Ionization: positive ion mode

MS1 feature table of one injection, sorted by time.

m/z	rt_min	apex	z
128.953	0.07	3.4e1	-
158.005	0.08	6.1e0	-
111.034	0.08	6.1e0	-
118.945	0.13	5.1e0	-
117.938	0.14	1.3e1	-
114.971	0.14	9.1e0	-
208.944	0.14	6.1e0	-
102.092	0.14	5.1e0	-
139.028	0.14	5.1e0	-
184.994	0.15	5.1e0	-
111.030	0.16	7.1e0	-
128.956	0.17	3.1e1	-
128.031	0.18	4.1e0	-
135.951	0.20	9.5e0	-
142.966	0.21	1.2e1	-
107.952	0.21	7.1e0	-
118.948	0.21	6.8e0	-
114.976	0.23	1.0e1	-
182.969	0.24	1.2e1	-
281.049	0.24	4.1e0	-
128.952	0.25	2.9e1	-
117.939	0.26	1.7e1	-
154.971	0.26	7.1e0	-
102.016	0.27	7.1e0	-
111.972	0.27	4.7e0	-
140.997	0.29	5.7e0	-
186.963	0.30	2.6e1	-
137.967	0.30	3.0e0	-
107.953	0.30	8.7e0	-
102.091	0.32	8.1e0	-
139.962	0.33	1.1e1	-
118.947	0.33	8.1e0	-
156.976	0.33	4.1e0	-
145.936	0.34	2.0e1	-
101.972	0.35	5.1e0	-
115.967	0.35	5.1e0	-
158.001	0.36	1.3e1	-
143.964	0.36	1.9e1	-
195.921	0.36	7.1e0	-
128.956	0.37	3.5e1	-
117.941	0.37	1.6e1	-
142.967	0.37	1.1e1	-
135.946	0.39	9.1e0	-
101.971	0.42	5.1e0	-
114.969	0.44	1.1e1	-
107.948	0.44	6.5e0	-
115.969	0.46	6.1e0	-
145.927	0.46	1.8e1	-
186.960	0.47	2.6e1	-
125.967	0.47	3.0e0	-
102.088	0.48	6.8e0	-
135.944	0.49	6.1e0	-
139.965	0.50	1.0e1	-
109.973	0.52	3.0e0	-
241.884	0.52	5.1e0	-
114.970	0.54	7.1e0	-
155.007	0.55	4.1e0	-
171.159	0.57	3.0e0	-
112.959	0.58	1.2e1	-
391.288	0.58	4.1e0	-
143.959	0.59	1.4e1	-
158.008	0.59	1.0e1	-
131.974	0.59	3.0e0	-
156.965	0.60	9.9e0	-
114.954	0.61	3.0e0	-
186.960	0.63	2.5e1	-
114.975	0.63	8.1e0	-
159.965	0.63	1.1e1	-
130.010	0.63	7.1e0	-
179.066	0.63	3.0e0	-
139.964	0.65	8.1e0	-
135.945	0.66	7.1e0	-
146.167	0.68	3.3e1	-
129.144	0.68	8.1e0	-
450.925	0.69	1.4e1	-
269.959	0.70	3.6e1	-
755.835	0.70	2.5e1	-
704.782	0.70	2.0e1	-
222.915	0.70	1.9e1	-
116.992	0.70	1.9e1	-
752.859	0.70	1.1e1	-
102.023	0.70	9.1e0	-
557.865	0.71	3.6e1	-
327.901	0.71	3.2e1	-
123.045	0.71	2.2e1	-
475.776	0.71	2.1e1	-
105.008	0.71	1.5e1	-
100.028	0.72	3.5e1	-
110.312	0.72	6.1e0	-
656.822	0.72	5.1e0	-
149.957	0.73	3.1e1	-
117.951	0.73	2.5e1	-
105.970	0.73	1.0e1	-
308.902	0.73	5.1e0	-
1073.531	0.78	3.8e1	-
1117.491	0.78	3.7e1	-
1126.493	0.78	3.7e1	-
1209.439	0.78	3.7e1	-
1538.318	0.78	3.7e1	-
1244.452	0.78	3.0e1	-
1436.349	0.79	3.7e1	-
510.790	0.79	3.2e1	-
1421.343	0.79	3.2e1	-
1075.516	0.79	3.0e1	-
312.822	0.84	2.4e1	-
120.068	0.85	3.6e1	-
109.030	0.85	1.5e1	-
520.951	0.86	1.3e1	-
118.088	0.87	3.3e1	-
203.058	0.87	1.7e1	-
300.067	0.87	1.0e1	-
128.954	0.88	5.2e0	-
214.846	0.90	1.6e1	-
166.919	0.90	1.6e1	-
1407.943	0.93	2.0e1	-
324.071	0.94	3.6e1	-
134.047	0.94	3.5e1	-
109.030	0.94	3.4e1	-
900.226	0.94	3.3e1	-
133.065	0.94	2.4e1	-
577.109	0.95	2.8e1	-
219.104	0.95	2.7e1	-
101.024	0.95	1.4e1	-
728.150	0.96	1.8e1	-
720.091	0.96	1.4e1	-
726.229	0.96	1.3e1	-
836.126	0.96	2.7e1	-
776.130	0.97	3.7e1	-
797.143	0.97	3.6e1	-
116.044	0.97	1.1e1	-
499.124	0.99	2.5e1	-
494.034	0.99	1.7e1	-
157.014	1.00	2.4e1	-
553.055	1.00	1.9e1	-
143.037	1.00	1.3e1	-
105.112	1.00	1.0e1	-
569.942	1.01	1.1e1	-
433.999	1.01	6.1e0	-
102.056	1.01	1.2e1	-
147.076	1.03	1.8e1	-
134.049	1.04	1.6e1	-
322.973	1.06	2.4e1	-
129.018	1.06	8.1e0	-
104.075	1.06	7.1e0	-
157.019	1.08	2.3e1	-
187.981	1.08	7.1e0	-
128.961	1.09	1.0e1	-
127.043	1.11	1.5e1	-
205.951	1.12	2.0e1	-
185.009	1.12	1.9e1	-
321.970	1.12	3.5e1	-
157.014	1.12	2.1e1	-
396.051	1.12	1.8e1	-
189.046	1.12	1.8e1	-
362.003	1.12	1.1e1	-
115.039	1.13	1.8e1	-
152.055	1.14	8.9e0	-
104.070	1.14	7.3e0	-
368.997	1.15	5.1e0	-
143.037	1.17	1.1e1	-
451.036	1.17	7.1e0	-
247.047	1.18	1.7e1	-
139.970	1.18	5.1e0	-
133.057	1.18	1.0e1	-
111.983	1.18	4.1e0	-
130.972	1.19	1.7e1	-
129.020	1.20	1.2e1	-
145.963	1.20	1.0e1	-
441.023	1.20	6.1e0	-
131.946	1.20	3.0e0	-
276.000	1.23	2.4e1	-
113.967	1.23	2.1e1	-
138.061	1.23	7.7e0	-
128.953	1.23	2.2e1	-
152.057	1.25	3.1e1	-
117.939	1.26	9.3e0	-
464.994	1.26	4.1e0	-
149.949	1.26	4.1e0	-
143.954	1.27	7.1e0	-
109.033	1.28	3.0e0	-
148.065	1.29	1.8e1	-
101.027	1.29	2.0e1	-
145.966	1.29	1.3e1	-
136.063	1.30	3.3e1	-
133.054	1.30	1.0e1	-
157.020	1.31	1.8e1	-
130.056	1.31	1.6e1	-
643.208	1.31	6.1e0	-
124.042	1.33	2.9e1	-
115.047	1.34	9.1e0	-
126.977	1.34	4.1e0	-
141.023	1.35	1.6e1	-
431.962	1.36	7.1e0	-
175.034	1.36	7.0e0	-
161.051	1.38	5.5e0	-
189.044	1.39	1.7e1	-
147.082	1.39	8.1e0	-
175.022	1.40	1.4e1	-
279.989	1.40	4.1e0	-
112.963	1.40	3.0e0	-
158.964	1.40	3.4e1	-
246.982	1.40	1.0e1	-
139.965	1.40	4.6e0	-
265.012	1.40	3.0e0	-
104.056	1.41	2.0e1	-
435.964	1.41	8.1e0	-
123.055	1.41	7.1e0	-
114.979	1.42	7.1e0	-
375.997	1.42	5.1e0	-
348.074	1.43	3.1e1	-
187.024	1.43	9.1e0	-
590.889	1.43	4.1e0	-
102.095	1.44	7.1e0	-
130.971	1.45	1.6e1	-
264.954	1.45	4.1e0	-
227.022	1.46	3.6e1	-
421.030	1.47	2.4e1	-
185.007	1.47	2.3e1	-
329.942	1.47	1.7e1	-
104.109	1.47	1.4e1	-
445.984	1.47	1.1e1	-
673.190	1.48	1.9e1	-
148.069	1.48	1.9e1	-
116.075	1.48	7.1e0	-
263.964	1.49	3.2e1	-
442.985	1.49	2.0e1	-
187.112	1.49	1.8e1	-
189.049	1.49	1.2e1	-
568.144	1.49	1.2e1	-
442.005	1.49	1.0e1	-
423.071	1.49	4.1e0	-
262.140	1.49	3.0e0	-
189.128	1.50	2.7e1	-
210.059	1.50	8.1e0	-
131.027	1.50	4.1e0	-
201.965	1.51	3.7e1	-
215.021	1.51	3.3e1	-
436.983	1.51	1.1e1	-
173.966	1.51	6.3e0	-
515.129	1.51	3.0e0	-
452.002	1.51	1.8e1	-
411.033	1.51	5.1e0	-
102.091	1.52	4.1e0	-
291.963	1.53	1.9e1	-
256.134	1.53	1.6e1	-
230.159	1.53	6.1e0	-
143.038	1.54	1.1e1	-
113.970	1.55	2.5e1	-
115.971	1.55	4.1e0	-
130.973	1.56	2.4e1	-
335.953	1.56	1.3e1	-
104.110	1.56	1.1e1	-
242.999	1.56	1.1e1	-
360.139	1.56	1.0e1	-
130.053	1.57	3.5e1	-
332.147	1.57	8.1e0	-
153.039	1.58	9.1e0	-
110.021	1.58	3.0e0	-
227.018	1.59	3.0e0	-
348.075	1.61	1.1e1	-
112.960	1.61	5.0e0	-
158.008	1.63	4.5e0	-
128.951	1.64	1.6e1	-
102.057	1.64	3.0e0	-
229.156	1.65	7.1e0	-
121.069	1.67	1.5e1	-
118.944	1.67	4.1e0	-
115.953	1.67	3.0e0	-
101.024	1.68	5.1e0	-
332.150	1.68	4.1e0	-
166.062	1.69	3.4e1	-
102.090	1.70	8.1e0	-
142.960	1.70	6.1e0	-
158.968	1.72	3.7e1	-
113.969	1.72	2.2e1	-
277.047	1.72	8.1e0	-
143.032	1.73	6.1e0	-
118.948	1.73	6.1e0	-
303.898	1.73	2.0e0	-
135.949	1.75	5.1e0	-
183.940	1.75	4.1e0	-
171.149	1.75	4.1e0	-
130.972	1.77	3.0e1	-
241.887	1.77	5.1e0	-
202.957	1.78	7.1e0	-
236.948	1.78	6.2e0	-
143.958	1.79	1.5e1	-
132.056	1.80	2.0e0	-
643.180	1.81	2.4e1	-
148.062	1.81	1.1e1	-
139.014	1.81	5.8e0	-
145.051	1.81	5.1e0	-
128.955	1.83	2.6e1	-
114.048	1.84	6.1e0	-
115.969	1.84	6.1e0	-
130.006	1.84	6.1e0	-
205.041	1.86	2.5e1	-
114.980	1.87	7.1e0	-
130.052	1.88	3.1e1	-
189.960	1.89	3.8e1	-
355.084	1.89	2.8e1	-
535.202	1.89	6.1e0	-
113.968	1.89	3.7e1	-
173.971	1.89	7.3e0	-
124.989	1.89	5.1e0	-
113.029	1.89	4.1e0	-
157.047	1.90	1.0e1	-
156.972	1.91	6.1e0	-
142.054	1.92	1.0e1	-
112.954	1.93	5.1e0	-
110.020	1.93	4.1e0	-
330.079	1.93	3.0e0	-
111.023	1.94	9.1e0	-
330.997	1.94	4.1e0	-
104.107	1.94	4.1e0	-
141.965	1.96	3.7e1	-
133.111	1.96	2.8e1	-
117.941	1.98	4.9e0	-
100.513	1.99	4.1e0	-
169.977	2.00	6.1e0	-
139.966	2.00	5.1e0	-
130.968	2.00	2.9e1	-
291.955	2.01	4.1e0	-
153.956	2.01	4.1e0	-
780.316	2.03	1.0e1	-
269.110	2.04	2.1e1	-
193.131	2.04	1.1e1	-
277.039	2.04	8.3e0	-
102.015	2.04	5.1e0	-
145.928	2.05	7.1e0	-
111.017	2.07	1.0e1	-
258.890	2.07	6.1e0	-
101.973	2.07	2.0e0	-
113.967	2.08	3.4e1	-
241.157	2.09	1.4e1	-
308.098	2.09	5.1e0	-
111.019	2.10	8.1e0	-
141.020	2.10	3.0e0	-
128.952	2.11	3.1e1	-
139.020	2.11	3.9e0	-
171.027	2.11	2.2e1	1
334.167	2.12	3.7e1	-
165.061	2.12	4.1e0	-
130.969	2.13	3.3e1	-
307.085	2.13	9.1e0	-
117.936	2.14	9.0e0	-
128.955	2.15	3.2e1	-
234.020	2.15	3.0e0	-
159.964	2.16	6.6e0	-
112.016	2.16	4.1e0	-
649.232	2.16	4.1e0	-
111.993	2.16	3.0e0	-
102.093	2.16	1.0e1	-
208.958	2.19	3.0e0	-
182.962	2.22	7.1e0	-
143.961	2.22	7.6e0	-
155.001	2.23	7.1e0	-
193.937	2.25	5.1e0	-
334.172	2.26	4.1e0	-
114.971	2.29	1.3e1	-
202.957	2.29	9.1e0	-
120.081	2.29	5.1e0	-
403.047	2.30	3.0e0	-
130.971	2.31	3.4e1	-
128.954	2.32	3.7e1	-
110.024	2.32	4.1e0	-
135.950	2.34	2.0e0	-
111.020	2.35	1.6e1	-
186.963	2.35	1.5e1	-
179.054	2.35	1.3e1	-
129.958	2.35	3.0e0	-
104.108	2.36	3.0e0	-
102.018	2.37	7.1e0	-
162.026	2.37	7.1e0	-
112.017	2.37	6.1e0	-
128.957	2.39	3.3e1	-
217.161	2.39	1.9e1	-
143.964	2.40	7.1e0	-
169.011	2.40	4.1e0	-
111.023	2.41	1.8e1	-
459.209	2.41	1.2e1	-
117.937	2.43	1.1e1	-
159.966	2.43	7.1e0	-
128.953	2.44	3.3e1	-
111.986	2.44	1.1e1	-
115.970	2.45	9.1e0	-
158.006	2.46	1.8e1	-
114.974	2.49	8.4e0	-
195.922	2.49	5.1e0	-
452.177	2.49	7.7e0	-
114.082	2.50	2.0e0	-
112.960	2.51	1.2e1	-
113.009	2.52	6.0e0	-
143.962	2.53	9.2e0	-
145.931	2.53	9.1e0	-
167.921	2.54	4.5e0	-
149.059	2.55	2.4e1	-
103.057	2.55	2.4e1	-
171.155	2.55	4.1e0	-
114.981	2.56	8.1e0	-
